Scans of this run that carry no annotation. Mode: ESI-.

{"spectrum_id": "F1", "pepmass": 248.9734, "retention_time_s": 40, "msms": [
  {"mz": 98.0101, "intensity": 6},
  {"mz": 117.0447, "intensity": 12},
  {"mz": 124.0076, "intensity": 8},
  {"mz": 133.0751, "intensity": 6},
  {"mz": 138.0304, "intensity": 6},
  {"mz": 149.0177, "intensity": 78},
  {"mz": 149.9045, "intensity": 6},
  {"mz": 150.0187, "intensity": 11},
  {"mz": 152.0170, "intensity": 7},
  {"mz": 164.0218, "intensity": 8},
  {"mz": 204.8609, "intensity": 5},
  {"mz": 232.0600, "intensity": 6},
  {"mz": 234.0297, "intensity": 5},
  {"mz": 248.9736, "intensity": 100}
]}

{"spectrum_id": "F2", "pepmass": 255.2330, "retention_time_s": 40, "msms": [
  {"mz": 78.9583, "intensity": 8},
  {"mz": 83.0473, "intensity": 7},
  {"mz": 88.0401, "intensity": 10},
  {"mz": 131.0847, "intensity": 8},
  {"mz": 144.0095, "intensity": 8},
  {"mz": 153.0191, "intensity": 7},
  {"mz": 154.0493, "intensity": 8},
  {"mz": 160.0478, "intensity": 7},
  {"mz": 165.0100, "intensity": 11},
  {"mz": 165.9816, "intensity": 6},
  {"mz": 179.0703, "intensity": 10},
  {"mz": 202.1215, "intensity": 7},
  {"mz": 253.0840, "intensity": 7},
  {"mz": 255.2334, "intensity": 100}
]}

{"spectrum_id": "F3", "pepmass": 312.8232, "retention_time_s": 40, "msms": [
  {"mz": 126.9046, "intensity": 100},
  {"mz": 126.9567, "intensity": 1},
  {"mz": 126.9798, "intensity": 1},
  {"mz": 255.2331, "intensity": 2},
  {"mz": 271.0512, "intensity": 5},
  {"mz": 272.0563, "intensity": 1}
]}

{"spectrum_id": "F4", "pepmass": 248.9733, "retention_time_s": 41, "msms": [
  {"mz": 78.9595, "intensity": 5},
  {"mz": 78.9843, "intensity": 6},
  {"mz": 92.0256, "intensity": 5},
  {"mz": 108.0197, "intensity": 5},
  {"mz": 111.0429, "intensity": 6},
  {"mz": 117.0457, "intensity": 9},
  {"mz": 119.0234, "intensity": 5},
  {"mz": 120.0553, "intensity": 5},
  {"mz": 124.0096, "intensity": 5},
  {"mz": 125.8993, "intensity": 5},
  {"mz": 149.0168, "intensity": 23},
  {"mz": 150.0206, "intensity": 6},
  {"mz": 151.0296, "intensity": 9},
  {"mz": 248.9733, "intensity": 100}
]}

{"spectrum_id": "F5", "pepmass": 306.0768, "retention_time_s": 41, "msms": [
  {"mz": 79.9575, "intensity": 44},
  {"mz": 80.0491, "intensity": 29},
  {"mz": 94.0285, "intensity": 30},
  {"mz": 125.0333, "intensity": 34},
  {"mz": 135.0516, "intensity": 40},
  {"mz": 141.0168, "intensity": 37},
  {"mz": 144.0531, "intensity": 34},
  {"mz": 145.0391, "intensity": 32},
  {"mz": 152.0508, "intensity": 30},
  {"mz": 236.0361, "intensity": 100},
  {"mz": 246.0429, "intensity": 35},
  {"mz": 246.9125, "intensity": 28},
  {"mz": 247.0784, "intensity": 32},
  {"mz": 263.0501, "intensity": 57}
]}

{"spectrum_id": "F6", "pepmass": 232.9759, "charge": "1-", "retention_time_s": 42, "msms": [
  {"mz": 78.9575, "intensity": 54},
  {"mz": 87.0056, "intensity": 23},
  {"mz": 91.9377, "intensity": 26},
  {"mz": 96.9716, "intensity": 44},
  {"mz": 111.0078, "intensity": 29},
  {"mz": 112.0405, "intensity": 35},
  {"mz": 112.9875, "intensity": 45},
  {"mz": 114.9396, "intensity": 37},
  {"mz": 134.0471, "intensity": 100},
  {"mz": 137.0052, "intensity": 44},
  {"mz": 145.0099, "intensity": 25},
  {"mz": 158.9048, "intensity": 15},
  {"mz": 216.8612, "intensity": 16},
  {"mz": 229.0871, "intensity": 16}
]}

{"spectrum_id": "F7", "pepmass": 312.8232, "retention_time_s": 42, "msms": [
  {"mz": 78.9583, "intensity": 1},
  {"mz": 126.9046, "intensity": 100},
  {"mz": 126.9558, "intensity": 1},
  {"mz": 126.9719, "intensity": 1},
  {"mz": 126.9809, "intensity": 1},
  {"mz": 199.0292, "intensity": 2},
  {"mz": 227.0628, "intensity": 3},
  {"mz": 242.0821, "intensity": 1},
  {"mz": 255.2332, "intensity": 4},
  {"mz": 271.0514, "intensity": 4}
]}

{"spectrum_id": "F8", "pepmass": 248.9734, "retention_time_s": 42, "msms": [
  {"mz": 97.0119, "intensity": 7},
  {"mz": 112.0510, "intensity": 6},
  {"mz": 124.0086, "intensity": 9},
  {"mz": 124.0374, "intensity": 5},
  {"mz": 125.8998, "intensity": 12},
  {"mz": 133.0420, "intensity": 5},
  {"mz": 136.0062, "intensity": 7},
  {"mz": 152.0511, "intensity": 6},
  {"mz": 173.0621, "intensity": 6},
  {"mz": 177.0501, "intensity": 10},
  {"mz": 178.0685, "intensity": 6},
  {"mz": 190.0182, "intensity": 6},
  {"mz": 217.7588, "intensity": 6},
  {"mz": 248.9721, "intensity": 100}
]}

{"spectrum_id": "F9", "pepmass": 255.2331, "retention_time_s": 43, "msms": [
  {"mz": 78.9579, "intensity": 21},
  {"mz": 79.9575, "intensity": 5},
  {"mz": 96.9703, "intensity": 8},
  {"mz": 101.9259, "intensity": 5},
  {"mz": 134.0480, "intensity": 5},
  {"mz": 145.0643, "intensity": 5},
  {"mz": 150.0212, "intensity": 4},
  {"mz": 151.0238, "intensity": 7},
  {"mz": 151.0420, "intensity": 5},
  {"mz": 152.0420, "intensity": 5},
  {"mz": 160.0552, "intensity": 4},
  {"mz": 174.0400, "intensity": 5},
  {"mz": 192.0330, "intensity": 6},
  {"mz": 255.2334, "intensity": 100}
]}

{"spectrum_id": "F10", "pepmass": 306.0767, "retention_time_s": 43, "msms": [
  {"mz": 78.9596, "intensity": 54},
  {"mz": 86.0619, "intensity": 55},
  {"mz": 124.0054, "intensity": 48},
  {"mz": 126.9062, "intensity": 49},
  {"mz": 128.0331, "intensity": 59},
  {"mz": 134.0474, "intensity": 100},
  {"mz": 140.0350, "intensity": 81},
  {"mz": 143.0444, "intensity": 82},
  {"mz": 158.0505, "intensity": 50},
  {"mz": 186.1254, "intensity": 50},
  {"mz": 224.0282, "intensity": 52},
  {"mz": 228.0790, "intensity": 64},
  {"mz": 240.0177, "intensity": 70},
  {"mz": 261.1487, "intensity": 57}
]}

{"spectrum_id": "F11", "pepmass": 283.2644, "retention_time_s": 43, "msms": [
  {"mz": 89.0248, "intensity": 11},
  {"mz": 98.0293, "intensity": 9},
  {"mz": 118.0314, "intensity": 5},
  {"mz": 123.0479, "intensity": 5},
  {"mz": 126.9034, "intensity": 21},
  {"mz": 132.0068, "intensity": 6},
  {"mz": 170.1216, "intensity": 8},
  {"mz": 180.0438, "intensity": 6},
  {"mz": 181.1599, "intensity": 8},
  {"mz": 216.0334, "intensity": 5},
  {"mz": 222.0809, "intensity": 6},
  {"mz": 240.0796, "intensity": 7},
  {"mz": 269.0655, "intensity": 5},
  {"mz": 283.2634, "intensity": 100}
]}

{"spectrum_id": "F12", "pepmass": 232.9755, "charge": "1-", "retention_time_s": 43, "msms": [
  {"mz": 71.0361, "intensity": 58},
  {"mz": 78.9583, "intensity": 100},
  {"mz": 92.0238, "intensity": 58},
  {"mz": 115.0063, "intensity": 64},
  {"mz": 119.0247, "intensity": 74},
  {"mz": 121.0304, "intensity": 65},
  {"mz": 126.9047, "intensity": 77},
  {"mz": 134.0445, "intensity": 74},
  {"mz": 135.0193, "intensity": 81},
  {"mz": 135.0293, "intensity": 87},
  {"mz": 146.0249, "intensity": 56},
  {"mz": 146.0385, "intensity": 71},
  {"mz": 158.1300, "intensity": 59},
  {"mz": 176.0390, "intensity": 90}
]}

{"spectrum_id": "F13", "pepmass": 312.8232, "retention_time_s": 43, "msms": [
  {"mz": 78.9588, "intensity": 1},
  {"mz": 126.9046, "intensity": 100},
  {"mz": 126.9553, "intensity": 1},
  {"mz": 126.9654, "intensity": 1},
  {"mz": 126.9774, "intensity": 2},
  {"mz": 173.9970, "intensity": 1},
  {"mz": 217.0030, "intensity": 1},
  {"mz": 227.0608, "intensity": 2},
  {"mz": 255.2332, "intensity": 5},
  {"mz": 256.2357, "intensity": 2},
  {"mz": 271.0524, "intensity": 9}
]}

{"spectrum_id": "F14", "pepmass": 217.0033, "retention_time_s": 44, "msms": [
  {"mz": 78.9569, "intensity": 48},
  {"mz": 83.9303, "intensity": 100},
  {"mz": 93.0331, "intensity": 30},
  {"mz": 96.9951, "intensity": 36},
  {"mz": 97.9675, "intensity": 26},
  {"mz": 105.0208, "intensity": 28},
  {"mz": 117.0805, "intensity": 17},
  {"mz": 118.9939, "intensity": 15},
  {"mz": 137.0039, "intensity": 28},
  {"mz": 140.0193, "intensity": 25},
  {"mz": 148.0379, "intensity": 27},
  {"mz": 156.9835, "intensity": 27},
  {"mz": 174.9909, "intensity": 33},
  {"mz": 191.0459, "intensity": 15}
]}

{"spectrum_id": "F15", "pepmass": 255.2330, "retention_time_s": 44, "msms": [
  {"mz": 78.9581, "intensity": 9},
  {"mz": 79.9565, "intensity": 18},
  {"mz": 80.9652, "intensity": 14},
  {"mz": 88.0399, "intensity": 9},
  {"mz": 92.0161, "intensity": 8},
  {"mz": 114.9847, "intensity": 9},
  {"mz": 117.0431, "intensity": 7},
  {"mz": 121.0283, "intensity": 12},
  {"mz": 150.0241, "intensity": 11},
  {"mz": 152.1193, "intensity": 7},
  {"mz": 165.0170, "intensity": 8},
  {"mz": 194.9933, "intensity": 7},
  {"mz": 218.9033, "intensity": 9},
  {"mz": 255.2350, "intensity": 100}
]}

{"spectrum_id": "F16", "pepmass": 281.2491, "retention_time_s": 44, "msms": [
  {"mz": 72.9911, "intensity": 17},
  {"mz": 94.0301, "intensity": 14},
  {"mz": 98.0330, "intensity": 20},
  {"mz": 102.0537, "intensity": 15},
  {"mz": 124.9864, "intensity": 13},
  {"mz": 126.9044, "intensity": 87},
  {"mz": 143.1050, "intensity": 12},
  {"mz": 213.2410, "intensity": 15},
  {"mz": 218.1116, "intensity": 16},
  {"mz": 237.0241, "intensity": 13},
  {"mz": 240.0811, "intensity": 14},
  {"mz": 241.0625, "intensity": 12},
  {"mz": 263.2346, "intensity": 16},
  {"mz": 281.2495, "intensity": 100}
]}

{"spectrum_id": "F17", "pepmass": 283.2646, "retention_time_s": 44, "msms": [
  {"mz": 87.0467, "intensity": 8},
  {"mz": 110.0529, "intensity": 6},
  {"mz": 111.0049, "intensity": 4},
  {"mz": 124.0078, "intensity": 9},
  {"mz": 125.0243, "intensity": 6},
  {"mz": 126.9038, "intensity": 26},
  {"mz": 130.9418, "intensity": 4},
  {"mz": 145.0653, "intensity": 6},
  {"mz": 169.0793, "intensity": 4},
  {"mz": 173.1932, "intensity": 4},
  {"mz": 199.1745, "intensity": 4},
  {"mz": 209.0959, "intensity": 4},
  {"mz": 212.0945, "intensity": 5},
  {"mz": 283.2652, "intensity": 100}
]}

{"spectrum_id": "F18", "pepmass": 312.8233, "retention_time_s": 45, "msms": [
  {"mz": 126.9046, "intensity": 100},
  {"mz": 126.9570, "intensity": 1},
  {"mz": 126.9772, "intensity": 2},
  {"mz": 227.0631, "intensity": 2},
  {"mz": 255.2324, "intensity": 4},
  {"mz": 271.0522, "intensity": 4}
]}

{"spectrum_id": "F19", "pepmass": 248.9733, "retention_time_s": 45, "msms": [
  {"mz": 105.9519, "intensity": 4},
  {"mz": 112.0504, "intensity": 5},
  {"mz": 125.9018, "intensity": 6},
  {"mz": 126.9040, "intensity": 5},
  {"mz": 129.9339, "intensity": 8},
  {"mz": 136.0103, "intensity": 5},
  {"mz": 150.0217, "intensity": 7},
  {"mz": 168.0792, "intensity": 4},
  {"mz": 179.0439, "intensity": 4},
  {"mz": 179.1416, "intensity": 5},
  {"mz": 189.9552, "intensity": 4},
  {"mz": 209.0490, "intensity": 4},
  {"mz": 218.9405, "intensity": 3},
  {"mz": 248.9733, "intensity": 100}
]}

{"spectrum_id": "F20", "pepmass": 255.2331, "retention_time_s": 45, "msms": [
  {"mz": 80.9668, "intensity": 8},
  {"mz": 93.0329, "intensity": 10},
  {"mz": 145.0964, "intensity": 8},
  {"mz": 152.0375, "intensity": 7},
  {"mz": 158.1300, "intensity": 8},
  {"mz": 184.0031, "intensity": 9},
  {"mz": 186.0215, "intensity": 11},
  {"mz": 208.0282, "intensity": 7},
  {"mz": 211.0715, "intensity": 7},
  {"mz": 213.0523, "intensity": 7},
  {"mz": 213.0790, "intensity": 9},
  {"mz": 215.0066, "intensity": 11},
  {"mz": 238.0542, "intensity": 7},
  {"mz": 255.2332, "intensity": 100}
]}

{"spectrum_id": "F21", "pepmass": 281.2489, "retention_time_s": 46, "msms": [
  {"mz": 80.9656, "intensity": 7},
  {"mz": 89.0226, "intensity": 10},
  {"mz": 113.0569, "intensity": 6},
  {"mz": 126.9033, "intensity": 39},
  {"mz": 133.0417, "intensity": 8},
  {"mz": 175.9985, "intensity": 7},
  {"mz": 184.1110, "intensity": 8},
  {"mz": 190.1007, "intensity": 9},
  {"mz": 202.1549, "intensity": 9},
  {"mz": 208.0588, "intensity": 12},
  {"mz": 212.2041, "intensity": 7},
  {"mz": 237.1895, "intensity": 7},
  {"mz": 238.0569, "intensity": 8},
  {"mz": 281.2489, "intensity": 100}
]}

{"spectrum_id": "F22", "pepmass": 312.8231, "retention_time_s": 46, "msms": [
  {"mz": 126.9044, "intensity": 100},
  {"mz": 126.9569, "intensity": 1},
  {"mz": 126.9646, "intensity": 1},
  {"mz": 126.9784, "intensity": 1},
  {"mz": 127.1426, "intensity": 1},
  {"mz": 199.0317, "intensity": 1},
  {"mz": 217.0051, "intensity": 1},
  {"mz": 227.0623, "intensity": 1},
  {"mz": 229.0366, "intensity": 1},
  {"mz": 255.2320, "intensity": 2},
  {"mz": 271.0528, "intensity": 6}
]}

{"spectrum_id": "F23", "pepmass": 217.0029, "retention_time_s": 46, "msms": [
  {"mz": 82.9713, "intensity": 71},
  {"mz": 83.0508, "intensity": 82},
  {"mz": 97.0298, "intensity": 66},
  {"mz": 116.8598, "intensity": 44},
  {"mz": 117.0221, "intensity": 100},
  {"mz": 121.0406, "intensity": 73},
  {"mz": 124.0190, "intensity": 58},
  {"mz": 126.9048, "intensity": 83},
  {"mz": 129.0227, "intensity": 79},
  {"mz": 137.0238, "intensity": 54},
  {"mz": 148.0313, "intensity": 82},
  {"mz": 157.0677, "intensity": 81},
  {"mz": 161.0248, "intensity": 67},
  {"mz": 174.9949, "intensity": 67}
]}

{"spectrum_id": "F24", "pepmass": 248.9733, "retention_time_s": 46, "msms": [
  {"mz": 75.8961, "intensity": 2},
  {"mz": 76.9180, "intensity": 2},
  {"mz": 82.0276, "intensity": 4},
  {"mz": 100.0407, "intensity": 4},
  {"mz": 106.9836, "intensity": 5},
  {"mz": 133.0404, "intensity": 2},
  {"mz": 133.9526, "intensity": 2},
  {"mz": 151.0202, "intensity": 4},
  {"mz": 154.0099, "intensity": 4},
  {"mz": 161.0572, "intensity": 3},
  {"mz": 162.0570, "intensity": 3},
  {"mz": 165.0650, "intensity": 6},
  {"mz": 167.0293, "intensity": 3},
  {"mz": 248.9723, "intensity": 100}
]}

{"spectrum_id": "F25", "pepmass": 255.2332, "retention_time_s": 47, "msms": [
  {"mz": 78.0427, "intensity": 5},
  {"mz": 78.9583, "intensity": 9},
  {"mz": 90.0270, "intensity": 6},
  {"mz": 93.0346, "intensity": 7},
  {"mz": 96.0451, "intensity": 9},
  {"mz": 125.0705, "intensity": 6},
  {"mz": 134.0465, "intensity": 8},
  {"mz": 151.0429, "intensity": 6},
  {"mz": 154.0611, "intensity": 6},
  {"mz": 164.0025, "intensity": 6},
  {"mz": 169.1240, "intensity": 9},
  {"mz": 174.0576, "intensity": 9},
  {"mz": 186.9875, "intensity": 5},
  {"mz": 255.2334, "intensity": 100}
]}

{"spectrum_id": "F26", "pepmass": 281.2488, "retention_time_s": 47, "msms": [
  {"mz": 99.0106, "intensity": 14},
  {"mz": 126.9043, "intensity": 35},
  {"mz": 136.0188, "intensity": 11},
  {"mz": 136.0908, "intensity": 9},
  {"mz": 157.0316, "intensity": 9},
  {"mz": 159.0396, "intensity": 10},
  {"mz": 162.0539, "intensity": 7},
  {"mz": 182.0394, "intensity": 12},
  {"mz": 208.1411, "intensity": 9},
  {"mz": 217.0288, "intensity": 8},
  {"mz": 237.1892, "intensity": 10},
  {"mz": 238.0492, "intensity": 17},
  {"mz": 265.2528, "intensity": 11},
  {"mz": 281.2492, "intensity": 100}
]}

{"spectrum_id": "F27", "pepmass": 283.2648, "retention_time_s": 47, "msms": [
  {"mz": 78.9585, "intensity": 4},
  {"mz": 94.0298, "intensity": 5},
  {"mz": 95.0494, "intensity": 6},
  {"mz": 96.0460, "intensity": 6},
  {"mz": 108.0444, "intensity": 4},
  {"mz": 117.0723, "intensity": 4},
  {"mz": 124.0063, "intensity": 5},
  {"mz": 126.9049, "intensity": 32},
  {"mz": 134.0238, "intensity": 4},
  {"mz": 163.0161, "intensity": 5},
  {"mz": 165.9890, "intensity": 5},
  {"mz": 200.0110, "intensity": 5},
  {"mz": 239.2366, "intensity": 4},
  {"mz": 283.2639, "intensity": 100}
]}

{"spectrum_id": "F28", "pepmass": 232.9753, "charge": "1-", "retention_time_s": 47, "msms": [
  {"mz": 78.9591, "intensity": 51},
  {"mz": 96.9701, "intensity": 44},
  {"mz": 108.0216, "intensity": 58},
  {"mz": 110.0244, "intensity": 38},
  {"mz": 120.0455, "intensity": 56},
  {"mz": 134.0492, "intensity": 75},
  {"mz": 135.0295, "intensity": 91},
  {"mz": 135.0456, "intensity": 49},
  {"mz": 145.0482, "intensity": 49},
  {"mz": 146.0239, "intensity": 100},
  {"mz": 165.0277, "intensity": 48},
  {"mz": 174.0394, "intensity": 31},
  {"mz": 189.0346, "intensity": 38},
  {"mz": 191.9206, "intensity": 29}
]}

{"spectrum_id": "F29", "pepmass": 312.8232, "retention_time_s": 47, "msms": [
  {"mz": 126.9046, "intensity": 100},
  {"mz": 126.9569, "intensity": 1},
  {"mz": 126.9653, "intensity": 1},
  {"mz": 126.9775, "intensity": 2},
  {"mz": 217.0049, "intensity": 2},
  {"mz": 255.2329, "intensity": 4},
  {"mz": 271.0510, "intensity": 5}
]}

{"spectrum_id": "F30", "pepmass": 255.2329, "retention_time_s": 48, "msms": [
  {"mz": 74.0251, "intensity": 7},
  {"mz": 78.9583, "intensity": 11},
  {"mz": 96.9699, "intensity": 9},
  {"mz": 123.0553, "intensity": 6},
  {"mz": 126.9047, "intensity": 5},
  {"mz": 139.0181, "intensity": 8},
  {"mz": 148.0268, "intensity": 5},
  {"mz": 148.9971, "intensity": 7},
  {"mz": 150.0240, "intensity": 5},
  {"mz": 151.0872, "intensity": 4},
  {"mz": 174.9054, "intensity": 6},
  {"mz": 181.1593, "intensity": 5},
  {"mz": 197.9281, "intensity": 4},
  {"mz": 255.2323, "intensity": 100}
]}

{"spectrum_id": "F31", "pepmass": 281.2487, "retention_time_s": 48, "msms": [
  {"mz": 74.9892, "intensity": 4},
  {"mz": 88.0410, "intensity": 4},
  {"mz": 97.0651, "intensity": 4},
  {"mz": 110.0263, "intensity": 5},
  {"mz": 112.9866, "intensity": 4},
  {"mz": 126.9046, "intensity": 61},
  {"mz": 135.0814, "intensity": 13},
  {"mz": 150.0545, "intensity": 8},
  {"mz": 172.0894, "intensity": 5},
  {"mz": 175.0159, "intensity": 6},
  {"mz": 183.0521, "intensity": 4},
  {"mz": 237.9938, "intensity": 4},
  {"mz": 255.9479, "intensity": 3},
  {"mz": 281.2468, "intensity": 100}
]}

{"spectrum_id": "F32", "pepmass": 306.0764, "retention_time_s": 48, "msms": [
  {"mz": 107.0618, "intensity": 82},
  {"mz": 124.0070, "intensity": 73},
  {"mz": 125.8997, "intensity": 63},
  {"mz": 134.0502, "intensity": 51},
  {"mz": 142.0178, "intensity": 53},
  {"mz": 160.0074, "intensity": 73},
  {"mz": 162.0232, "intensity": 64},
  {"mz": 185.0572, "intensity": 51},
  {"mz": 193.9843, "intensity": 73},
  {"mz": 220.0578, "intensity": 54},
  {"mz": 221.0652, "intensity": 49},
  {"mz": 236.0362, "intensity": 100},
  {"mz": 254.0668, "intensity": 55},
  {"mz": 289.0836, "intensity": 55}
]}

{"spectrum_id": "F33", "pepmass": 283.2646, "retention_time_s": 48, "msms": [
  {"mz": 82.0382, "intensity": 4},
  {"mz": 92.0249, "intensity": 4},
  {"mz": 109.0309, "intensity": 5},
  {"mz": 109.0686, "intensity": 3},
  {"mz": 112.0518, "intensity": 6},
  {"mz": 126.9038, "intensity": 39},
  {"mz": 134.0649, "intensity": 3},
  {"mz": 148.0056, "intensity": 3},
  {"mz": 166.0979, "intensity": 5},
  {"mz": 213.0967, "intensity": 5},
  {"mz": 265.2569, "intensity": 8},
  {"mz": 269.2161, "intensity": 3},
  {"mz": 272.0578, "intensity": 4},
  {"mz": 283.2647, "intensity": 100}
]}

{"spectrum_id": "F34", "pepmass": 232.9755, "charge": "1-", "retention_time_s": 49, "msms": [
  {"mz": 94.0397, "intensity": 23},
  {"mz": 96.0207, "intensity": 24},
  {"mz": 96.9705, "intensity": 30},
  {"mz": 132.0745, "intensity": 26},
  {"mz": 134.0481, "intensity": 100},
  {"mz": 135.9729, "intensity": 22},
  {"mz": 137.0371, "intensity": 35},
  {"mz": 146.0233, "intensity": 22},
  {"mz": 158.9712, "intensity": 21},
  {"mz": 161.0400, "intensity": 20},
  {"mz": 175.0175, "intensity": 23},
  {"mz": 192.0424, "intensity": 24},
  {"mz": 196.0415, "intensity": 22},
  {"mz": 220.0947, "intensity": 22}
]}

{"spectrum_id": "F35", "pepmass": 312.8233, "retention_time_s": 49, "msms": [
  {"mz": 126.9045, "intensity": 100},
  {"mz": 126.9556, "intensity": 1},
  {"mz": 126.9703, "intensity": 3},
  {"mz": 185.0522, "intensity": 1},
  {"mz": 227.0603, "intensity": 1},
  {"mz": 255.2320, "intensity": 3},
  {"mz": 271.0503, "intensity": 6}
]}

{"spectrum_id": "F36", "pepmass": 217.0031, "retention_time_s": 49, "msms": [
  {"mz": 78.9602, "intensity": 35},
  {"mz": 96.9688, "intensity": 41},
  {"mz": 98.0264, "intensity": 46},
  {"mz": 116.9296, "intensity": 63},
  {"mz": 117.0357, "intensity": 34},
  {"mz": 120.0206, "intensity": 37},
  {"mz": 126.9037, "intensity": 42},
  {"mz": 132.0460, "intensity": 41},
  {"mz": 134.0429, "intensity": 39},
  {"mz": 135.0447, "intensity": 42},
  {"mz": 156.9836, "intensity": 54},
  {"mz": 161.0034, "intensity": 100},
  {"mz": 175.0482, "intensity": 31},
  {"mz": 186.0659, "intensity": 35}
]}

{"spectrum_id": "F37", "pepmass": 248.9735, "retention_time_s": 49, "msms": [
  {"mz": 109.0390, "intensity": 4},
  {"mz": 125.8988, "intensity": 6},
  {"mz": 126.9054, "intensity": 4},
  {"mz": 129.9369, "intensity": 7},
  {"mz": 136.0411, "intensity": 9},
  {"mz": 137.0330, "intensity": 4},
  {"mz": 152.9977, "intensity": 4},
  {"mz": 154.0656, "intensity": 4},
  {"mz": 160.0255, "intensity": 5},
  {"mz": 161.0287, "intensity": 4},
  {"mz": 176.0424, "intensity": 5},
  {"mz": 191.1107, "intensity": 3},
  {"mz": 209.1000, "intensity": 6},
  {"mz": 248.9737, "intensity": 100}
]}

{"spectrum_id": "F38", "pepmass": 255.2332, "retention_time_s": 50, "msms": [
  {"mz": 78.9571, "intensity": 7},
  {"mz": 85.0292, "intensity": 4},
  {"mz": 96.0120, "intensity": 7},
  {"mz": 96.9943, "intensity": 8},
  {"mz": 98.0017, "intensity": 7},
  {"mz": 114.9788, "intensity": 8},
  {"mz": 129.9133, "intensity": 8},
  {"mz": 134.0475, "intensity": 7},
  {"mz": 166.0497, "intensity": 4},
  {"mz": 186.9489, "intensity": 6},
  {"mz": 187.0250, "intensity": 5},
  {"mz": 195.1764, "intensity": 5},
  {"mz": 197.9281, "intensity": 5},
  {"mz": 255.2336, "intensity": 100}
]}

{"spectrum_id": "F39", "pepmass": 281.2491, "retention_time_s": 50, "msms": [
  {"mz": 111.0194, "intensity": 8},
  {"mz": 121.0673, "intensity": 7},
  {"mz": 124.9889, "intensity": 7},
  {"mz": 126.9042, "intensity": 62},
  {"mz": 143.0709, "intensity": 8},
  {"mz": 180.9243, "intensity": 6},
  {"mz": 192.0812, "intensity": 7},
  {"mz": 209.0085, "intensity": 6},
  {"mz": 219.0912, "intensity": 8},
  {"mz": 233.1907, "intensity": 6},
  {"mz": 237.0886, "intensity": 6},
  {"mz": 238.0511, "intensity": 12},
  {"mz": 243.0066, "intensity": 7},
  {"mz": 281.2484, "intensity": 100}
]}

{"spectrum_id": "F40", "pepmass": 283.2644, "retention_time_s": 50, "msms": [
  {"mz": 105.0188, "intensity": 5},
  {"mz": 108.0204, "intensity": 6},
  {"mz": 126.9049, "intensity": 24},
  {"mz": 134.0366, "intensity": 6},
  {"mz": 147.9894, "intensity": 5},
  {"mz": 152.0705, "intensity": 5},
  {"mz": 176.0414, "intensity": 7},
  {"mz": 225.0073, "intensity": 6},
  {"mz": 229.0492, "intensity": 6},
  {"mz": 229.1114, "intensity": 5},
  {"mz": 239.0311, "intensity": 4},
  {"mz": 242.0059, "intensity": 4},
  {"mz": 257.0546, "intensity": 3},
  {"mz": 283.2641, "intensity": 100}
]}

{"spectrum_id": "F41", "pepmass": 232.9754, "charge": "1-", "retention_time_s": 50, "msms": [
  {"mz": 78.9569, "intensity": 93},
  {"mz": 85.0244, "intensity": 49},
  {"mz": 97.9924, "intensity": 49},
  {"mz": 101.9836, "intensity": 48},
  {"mz": 104.1434, "intensity": 43},
  {"mz": 119.0306, "intensity": 40},
  {"mz": 120.9911, "intensity": 51},
  {"mz": 134.0435, "intensity": 56},
  {"mz": 135.0323, "intensity": 40},
  {"mz": 137.0014, "intensity": 100},
  {"mz": 149.0260, "intensity": 48},
  {"mz": 154.0656, "intensity": 43},
  {"mz": 170.0857, "intensity": 66},
  {"mz": 175.0182, "intensity": 95}
]}

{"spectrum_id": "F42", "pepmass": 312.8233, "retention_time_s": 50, "msms": [
  {"mz": 126.9048, "intensity": 100},
  {"mz": 126.9570, "intensity": 1},
  {"mz": 126.9724, "intensity": 3},
  {"mz": 227.0610, "intensity": 2},
  {"mz": 255.2342, "intensity": 3},
  {"mz": 271.0504, "intensity": 4}
]}

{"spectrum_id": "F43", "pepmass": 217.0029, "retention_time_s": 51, "msms": [
  {"mz": 83.9307, "intensity": 100},
  {"mz": 131.0365, "intensity": 68},
  {"mz": 135.0457, "intensity": 49},
  {"mz": 135.8707, "intensity": 66},
  {"mz": 138.0232, "intensity": 53},
  {"mz": 146.0212, "intensity": 51},
  {"mz": 161.0029, "intensity": 87},
  {"mz": 173.0138, "intensity": 92},
  {"mz": 174.9911, "intensity": 81},
  {"mz": 175.0738, "intensity": 69},
  {"mz": 178.0243, "intensity": 68},
  {"mz": 188.0347, "intensity": 79},
  {"mz": 189.0587, "intensity": 50},
  {"mz": 189.1140, "intensity": 61}
]}

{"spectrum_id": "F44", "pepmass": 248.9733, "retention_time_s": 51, "msms": [
  {"mz": 80.0518, "intensity": 5},
  {"mz": 121.0282, "intensity": 5},
  {"mz": 130.9440, "intensity": 5},
  {"mz": 135.0079, "intensity": 5},
  {"mz": 136.0504, "intensity": 7},
  {"mz": 152.0598, "intensity": 6},
  {"mz": 165.0530, "intensity": 6},
  {"mz": 175.0114, "intensity": 5},
  {"mz": 177.0684, "intensity": 5},
  {"mz": 201.0471, "intensity": 6},
  {"mz": 204.8565, "intensity": 5},
  {"mz": 222.1928, "intensity": 5},
  {"mz": 235.2063, "intensity": 8},
  {"mz": 248.9734, "intensity": 100}
]}

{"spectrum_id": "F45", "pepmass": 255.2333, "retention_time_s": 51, "msms": [
  {"mz": 78.9573, "intensity": 5},
  {"mz": 102.0449, "intensity": 9},
  {"mz": 107.9862, "intensity": 5},
  {"mz": 110.0223, "intensity": 5},
  {"mz": 116.0516, "intensity": 7},
  {"mz": 137.0613, "intensity": 6},
  {"mz": 150.8192, "intensity": 6},
  {"mz": 171.0415, "intensity": 6},
  {"mz": 172.0650, "intensity": 7},
  {"mz": 172.8740, "intensity": 8},
  {"mz": 178.0135, "intensity": 5},
  {"mz": 224.8250, "intensity": 7},
  {"mz": 226.9254, "intensity": 6},
  {"mz": 255.2320, "intensity": 100}
]}

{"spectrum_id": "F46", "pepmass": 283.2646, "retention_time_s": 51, "msms": [
  {"mz": 78.9598, "intensity": 5},
  {"mz": 97.0380, "intensity": 4},
  {"mz": 102.9866, "intensity": 4},
  {"mz": 120.0316, "intensity": 5},
  {"mz": 123.0080, "intensity": 4},
  {"mz": 126.9048, "intensity": 30},
  {"mz": 136.9853, "intensity": 4},
  {"mz": 141.1268, "intensity": 4},
  {"mz": 158.0601, "intensity": 5},
  {"mz": 215.0793, "intensity": 7},
  {"mz": 224.0792, "intensity": 5},
  {"mz": 225.0573, "intensity": 4},
  {"mz": 228.0306, "intensity": 5},
  {"mz": 283.2644, "intensity": 100}
]}

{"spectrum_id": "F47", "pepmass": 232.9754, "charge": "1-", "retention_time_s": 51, "msms": [
  {"mz": 89.9743, "intensity": 17},
  {"mz": 100.9823, "intensity": 18},
  {"mz": 126.9979, "intensity": 15},
  {"mz": 132.1327, "intensity": 19},
  {"mz": 133.9407, "intensity": 16},
  {"mz": 134.0476, "intensity": 100},
  {"mz": 137.0216, "intensity": 37},
  {"mz": 137.0956, "intensity": 26},
  {"mz": 146.0245, "intensity": 96},
  {"mz": 149.9952, "intensity": 38},
  {"mz": 169.7981, "intensity": 15},
  {"mz": 172.0380, "intensity": 50},
  {"mz": 178.0284, "intensity": 18},
  {"mz": 191.0473, "intensity": 38}
]}

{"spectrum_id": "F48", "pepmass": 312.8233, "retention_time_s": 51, "msms": [
  {"mz": 126.9047, "intensity": 100},
  {"mz": 126.9569, "intensity": 1},
  {"mz": 126.9679, "intensity": 2},
  {"mz": 127.0489, "intensity": 2},
  {"mz": 255.2302, "intensity": 2},
  {"mz": 271.0517, "intensity": 6}
]}

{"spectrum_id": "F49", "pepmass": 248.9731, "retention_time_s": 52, "msms": [
  {"mz": 110.0256, "intensity": 5},
  {"mz": 125.9005, "intensity": 7},
  {"mz": 136.0416, "intensity": 4},
  {"mz": 139.0162, "intensity": 4},
  {"mz": 145.0293, "intensity": 3},
  {"mz": 145.9666, "intensity": 4},
  {"mz": 162.0191, "intensity": 4},
  {"mz": 166.1940, "intensity": 3},
  {"mz": 189.0659, "intensity": 4},
  {"mz": 193.1267, "intensity": 4},
  {"mz": 210.0326, "intensity": 6},
  {"mz": 221.0547, "intensity": 3},
  {"mz": 225.0520, "intensity": 4},
  {"mz": 248.9738, "intensity": 100}
]}

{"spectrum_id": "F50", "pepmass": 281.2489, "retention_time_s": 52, "msms": [
  {"mz": 81.0354, "intensity": 4},
  {"mz": 98.1291, "intensity": 5},
  {"mz": 107.1285, "intensity": 4},
  {"mz": 126.9043, "intensity": 36},
  {"mz": 127.0543, "intensity": 6},
  {"mz": 136.0538, "intensity": 8},
  {"mz": 150.0419, "intensity": 14},
  {"mz": 150.0560, "intensity": 5},
  {"mz": 212.0415, "intensity": 4},
  {"mz": 224.0726, "intensity": 7},
  {"mz": 230.9308, "intensity": 14},
  {"mz": 237.0670, "intensity": 7},
  {"mz": 253.7771, "intensity": 4},
  {"mz": 281.2490, "intensity": 100}
]}

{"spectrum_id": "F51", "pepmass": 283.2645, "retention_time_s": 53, "msms": [
  {"mz": 82.9693, "intensity": 5},
  {"mz": 104.0362, "intensity": 5},
  {"mz": 107.0226, "intensity": 4},
  {"mz": 107.0388, "intensity": 6},
  {"mz": 126.9056, "intensity": 24},
  {"mz": 158.0541, "intensity": 3},
  {"mz": 171.8483, "intensity": 4},
  {"mz": 180.1452, "intensity": 5},
  {"mz": 185.0690, "intensity": 6},
  {"mz": 211.0431, "intensity": 4},
  {"mz": 217.0697, "intensity": 5},
  {"mz": 242.0203, "intensity": 6},
  {"mz": 243.0778, "intensity": 3},
  {"mz": 283.2640, "intensity": 100}
]}

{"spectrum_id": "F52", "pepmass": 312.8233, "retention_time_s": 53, "msms": [
  {"mz": 126.9046, "intensity": 100},
  {"mz": 126.9563, "intensity": 1},
  {"mz": 126.9695, "intensity": 3},
  {"mz": 127.0478, "intensity": 1},
  {"mz": 199.0321, "intensity": 1},
  {"mz": 255.2338, "intensity": 3},
  {"mz": 271.0523, "intensity": 5}
]}

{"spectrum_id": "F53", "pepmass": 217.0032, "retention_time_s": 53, "msms": [
  {"mz": 75.0236, "intensity": 69},
  {"mz": 94.0285, "intensity": 54},
  {"mz": 99.0076, "intensity": 60},
  {"mz": 104.0153, "intensity": 62},
  {"mz": 121.0304, "intensity": 94},
  {"mz": 132.0497, "intensity": 74},
  {"mz": 149.0232, "intensity": 64},
  {"mz": 150.0242, "intensity": 43},
  {"mz": 150.0438, "intensity": 46},
  {"mz": 156.9839, "intensity": 80},
  {"mz": 173.0148, "intensity": 100},
  {"mz": 173.0709, "intensity": 93},
  {"mz": 174.0607, "intensity": 56},
  {"mz": 175.1026, "intensity": 52}
]}

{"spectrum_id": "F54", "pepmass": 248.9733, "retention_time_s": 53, "msms": [
  {"mz": 79.9560, "intensity": 5},
  {"mz": 108.0446, "intensity": 5},
  {"mz": 110.0249, "intensity": 4},
  {"mz": 134.0600, "intensity": 5},
  {"mz": 143.0344, "intensity": 4},
  {"mz": 149.9471, "intensity": 4},
  {"mz": 151.0248, "intensity": 5},
  {"mz": 166.0289, "intensity": 5},
  {"mz": 166.0491, "intensity": 5},
  {"mz": 177.0605, "intensity": 5},
  {"mz": 192.0307, "intensity": 11},
  {"mz": 218.9044, "intensity": 4},
  {"mz": 232.9758, "intensity": 5},
  {"mz": 248.9726, "intensity": 100}
]}

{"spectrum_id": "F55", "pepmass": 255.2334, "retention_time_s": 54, "msms": [
  {"mz": 78.0339, "intensity": 6},
  {"mz": 78.9580, "intensity": 14},
  {"mz": 97.0054, "intensity": 3},
  {"mz": 122.0023, "intensity": 7},
  {"mz": 143.0632, "intensity": 5},
  {"mz": 145.1051, "intensity": 5},
  {"mz": 161.0715, "intensity": 7},
  {"mz": 164.9881, "intensity": 3},
  {"mz": 204.9004, "intensity": 3},
  {"mz": 210.0410, "intensity": 3},
  {"mz": 218.9058, "intensity": 8},
  {"mz": 228.0313, "intensity": 7},
  {"mz": 245.9645, "intensity": 3},
  {"mz": 255.2344, "intensity": 100}
]}

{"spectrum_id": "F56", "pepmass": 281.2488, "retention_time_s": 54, "msms": [
  {"mz": 82.9498, "intensity": 7},
  {"mz": 102.0338, "intensity": 8},
  {"mz": 112.0405, "intensity": 5},
  {"mz": 120.0351, "intensity": 7},
  {"mz": 126.9047, "intensity": 20},
  {"mz": 135.0168, "intensity": 8},
  {"mz": 150.0435, "intensity": 7},
  {"mz": 163.0145, "intensity": 6},
  {"mz": 194.0465, "intensity": 5},
  {"mz": 203.0243, "intensity": 7},
  {"mz": 204.1154, "intensity": 8},
  {"mz": 239.0324, "intensity": 6},
  {"mz": 264.2349, "intensity": 5},
  {"mz": 281.2487, "intensity": 100}
]}

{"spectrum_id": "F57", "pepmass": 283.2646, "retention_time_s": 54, "msms": [
  {"mz": 100.9328, "intensity": 3},
  {"mz": 118.0282, "intensity": 3},
  {"mz": 120.0489, "intensity": 3},
  {"mz": 126.9051, "intensity": 47},
  {"mz": 131.8674, "intensity": 3},
  {"mz": 137.0600, "intensity": 5},
  {"mz": 155.1393, "intensity": 2},
  {"mz": 155.9905, "intensity": 3},
  {"mz": 163.1069, "intensity": 4},
  {"mz": 193.2306, "intensity": 2},
  {"mz": 206.1336, "intensity": 4},
  {"mz": 215.0459, "intensity": 4},
  {"mz": 221.1404, "intensity": 6},
  {"mz": 283.2649, "intensity": 100}
]}

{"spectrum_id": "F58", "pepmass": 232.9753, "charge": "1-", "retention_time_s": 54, "msms": [
  {"mz": 91.9994, "intensity": 53},
  {"mz": 99.0089, "intensity": 59},
  {"mz": 102.9349, "intensity": 68},
  {"mz": 112.0524, "intensity": 72},
  {"mz": 134.0469, "intensity": 72},
  {"mz": 135.0289, "intensity": 47},
  {"mz": 135.0538, "intensity": 46},
  {"mz": 136.0391, "intensity": 44},
  {"mz": 146.0246, "intensity": 73},
  {"mz": 147.0260, "intensity": 53},
  {"mz": 172.0425, "intensity": 48},
  {"mz": 199.0499, "intensity": 100},
  {"mz": 200.0379, "intensity": 59},
  {"mz": 216.9015, "intensity": 42}
]}

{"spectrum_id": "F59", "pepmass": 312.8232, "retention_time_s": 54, "msms": [
  {"mz": 126.9048, "intensity": 100},
  {"mz": 126.9565, "intensity": 1},
  {"mz": 126.9741, "intensity": 3},
  {"mz": 173.9991, "intensity": 1},
  {"mz": 199.0290, "intensity": 1},
  {"mz": 211.0301, "intensity": 2},
  {"mz": 227.0596, "intensity": 1},
  {"mz": 255.2350, "intensity": 4},
  {"mz": 271.0523, "intensity": 5}
]}

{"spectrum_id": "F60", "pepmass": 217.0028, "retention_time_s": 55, "msms": [
  {"mz": 83.0510, "intensity": 54},
  {"mz": 97.0291, "intensity": 28},
  {"mz": 99.9252, "intensity": 61},
  {"mz": 120.0109, "intensity": 41},
  {"mz": 124.9862, "intensity": 44},
  {"mz": 132.0432, "intensity": 87},
  {"mz": 137.0016, "intensity": 43},
  {"mz": 138.1215, "intensity": 34},
  {"mz": 139.0732, "intensity": 39},
  {"mz": 156.9813, "intensity": 100},
  {"mz": 161.0035, "intensity": 98},
  {"mz": 173.0088, "intensity": 38},
  {"mz": 175.0744, "intensity": 32},
  {"mz": 190.9969, "intensity": 29}
]}

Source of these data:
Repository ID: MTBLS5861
